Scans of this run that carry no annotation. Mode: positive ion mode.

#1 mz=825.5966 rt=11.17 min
-----
(132.105,55)
(229.272,54)
(232.126,63)
(277.113,56)
(283.116,88)
(283.262,50)
(306.165,52)
(323.155,57)
(333.155,53)
(334.159,88)
(335.169,59)
(352.171,100)
(464.295,50)
(477.317,100)
(486.339,62)
(564.202,50)
(607.495,56)
(618.060,58)
(635.564,52)
(644.612,51)
(661.452,55)
(690.868,65)
(739.511,52)
(768.525,68)
(769.530,66)
(821.045,50)
(821.364,50)
(823.578,60)
-----

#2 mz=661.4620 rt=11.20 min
-----
(99.077,13)
(117.089,24)
(134.001,17)
(177.108,14)
(186.133,19)
(192.042,15)
(226.952,19)
(250.182,15)
(310.191,13)
(351.060,15)
(352.242,13)
(353.246,12)
(403.332,13)
(434.290,13)
(463.833,14)
(477.079,14)
(477.317,12)
(478.324,15)
(519.256,14)
(525.417,12)
(536.373,14)
(580.653,14)
(625.408,13)
(658.501,20)
(658.584,23)
(659.464,20)
(659.505,19)
(661.464,100)
-----

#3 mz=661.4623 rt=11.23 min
-----
(90.054,14)
(117.096,11)
(142.948,11)
(148.033,11)
(167.066,12)
(175.037,10)
(187.113,13)
(193.140,11)
(195.093,10)
(208.130,10)
(216.923,10)
(226.945,13)
(234.186,10)
(243.088,11)
(288.224,10)
(298.205,12)
(311.290,11)
(337.231,11)
(364.893,11)
(365.196,11)
(371.161,10)
(389.255,10)
(409.269,16)
(477.311,20)
(549.338,29)
(550.349,15)
(658.491,26)
(661.459,100)
-----

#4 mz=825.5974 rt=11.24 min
-----
(87.042,29)
(90.980,29)
(101.036,27)
(191.126,53)
(252.997,26)
(287.172,33)
(288.158,40)
(306.132,26)
(329.652,26)
(334.160,91)
(343.193,27)
(350.159,34)
(352.176,39)
(390.260,35)
(464.308,26)
(486.294,26)
(489.991,31)
(660.321,28)
(716.425,27)
(768.537,52)
(770.564,39)
(783.456,26)
(787.065,27)
(821.524,28)
(821.583,26)
(823.515,53)
(823.562,38)
(825.590,100)
-----

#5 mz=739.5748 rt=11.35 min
-----
(98.059,19)
(172.112,18)
(184.891,17)
(186.133,18)
(200.124,17)
(218.153,16)
(234.152,20)
(251.092,30)
(262.147,41)
(269.106,28)
(281.160,16)
(290.138,23)
(291.177,16)
(308.148,100)
(309.152,24)
(384.172,17)
(471.341,16)
(575.425,54)
(630.398,37)
(631.418,18)
(632.413,36)
(679.459,17)
(682.492,23)
(735.459,19)
(735.511,19)
(736.455,34)
(737.520,18)
(739.570,55)
-----

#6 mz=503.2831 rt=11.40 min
-----
(106.953,11)
(117.075,12)
(140.066,12)
(162.054,14)
(184.983,11)
(185.153,9)
(185.893,13)
(186.883,9)
(197.948,10)
(229.045,11)
(283.267,11)
(325.201,9)
(367.204,11)
(399.118,13)
(399.233,16)
(411.270,12)
(443.380,10)
(448.261,11)
(457.274,14)
(457.316,14)
(459.314,10)
(465.306,9)
(485.372,13)
(487.696,10)
(501.352,17)
(501.367,14)
(501.425,11)
(503.285,100)
-----

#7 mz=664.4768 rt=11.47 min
-----
(140.906,4)
(146.088,6)
(186.127,6)
(192.972,5)
(199.114,6)
(214.137,5)
(225.071,6)
(226.948,9)
(227.093,5)
(282.312,5)
(345.717,4)
(362.955,5)
(371.235,4)
(373.160,4)
(491.369,5)
(511.550,5)
(548.903,4)
(549.329,10)
(575.371,5)
(582.699,6)
(602.445,5)
(659.299,5)
(660.132,5)
(661.358,5)
(661.463,100)
(661.628,4)
(662.467,67)
(664.482,37)
-----

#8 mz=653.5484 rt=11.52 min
-----
(153.133,15)
(165.125,13)
(176.113,12)
(179.083,12)
(190.119,19)
(192.107,14)
(192.139,29)
(225.078,22)
(226.948,17)
(236.130,13)
(243.950,12)
(246.114,12)
(264.124,100)
(265.125,17)
(282.135,22)
(283.143,13)
(344.268,12)
(352.898,13)
(385.081,13)
(403.766,11)
(416.256,16)
(432.237,15)
(434.254,15)
(544.358,41)
(545.367,15)
(546.379,16)
(607.402,12)
(650.210,12)
-----

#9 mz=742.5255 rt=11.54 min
-----
(103.125,15)
(107.965,16)
(132.099,16)
(178.046,14)
(189.118,20)
(226.950,17)
(244.167,18)
(255.157,14)
(262.178,14)
(299.957,17)
(306.137,18)
(308.166,17)
(336.920,14)
(342.037,16)
(352.819,15)
(371.242,16)
(463.002,15)
(465.323,16)
(510.846,17)
(555.382,18)
(575.430,63)
(576.435,15)
(661.517,14)
(702.398,23)
(708.974,15)
(739.559,44)
(740.561,23)
(742.521,100)
-----

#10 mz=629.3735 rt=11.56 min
-----
(96.925,9)
(131.066,10)
(183.097,12)
(189.068,10)
(202.966,8)
(223.889,9)
(226.958,12)
(249.178,9)
(288.959,10)
(318.215,9)
(346.784,11)
(359.213,9)
(375.901,10)
(379.100,10)
(407.239,10)
(460.271,9)
(467.194,9)
(488.437,9)
(499.313,9)
(503.453,12)
(534.329,12)
(535.897,8)
(545.335,9)
(587.357,9)
(612.711,9)
(626.159,11)
(627.337,20)
(629.371,100)
-----

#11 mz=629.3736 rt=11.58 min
-----
(198.998,6)
(203.136,5)
(206.950,7)
(226.951,6)
(255.023,5)
(269.290,7)
(280.273,7)
(284.013,5)
(287.160,6)
(336.966,6)
(350.194,8)
(357.159,5)
(368.057,6)
(369.214,6)
(371.165,6)
(371.240,7)
(389.261,7)
(414.225,5)
(424.041,6)
(427.327,5)
(466.919,8)
(516.106,5)
(516.326,6)
(516.810,6)
(620.080,6)
(625.910,6)
(627.401,8)
(629.373,100)
-----

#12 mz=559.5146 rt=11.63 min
-----
(150.977,14)
(158.964,27)
(162.048,15)
(162.086,19)
(176.075,16)
(184.898,15)
(191.027,19)
(199.969,14)
(216.929,15)
(220.972,14)
(226.117,16)
(226.949,26)
(254.988,14)
(283.938,14)
(285.035,16)
(285.139,16)
(345.215,20)
(369.217,20)
(370.000,20)
(420.222,19)
(449.283,26)
(457.277,14)
(469.320,17)
(474.063,18)
(481.397,15)
(556.312,18)
(557.447,18)
(559.518,100)
-----

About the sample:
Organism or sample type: Pseudomonas aeruginosa
Instrument: maXis
Preparation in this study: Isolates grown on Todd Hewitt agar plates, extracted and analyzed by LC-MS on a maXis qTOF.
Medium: Todd Hewitt agar
Material: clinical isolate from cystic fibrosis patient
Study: CF Strains Todd Hewitt Agar
Keywords: Cystic fibrosis, bacterial isolates
Accession: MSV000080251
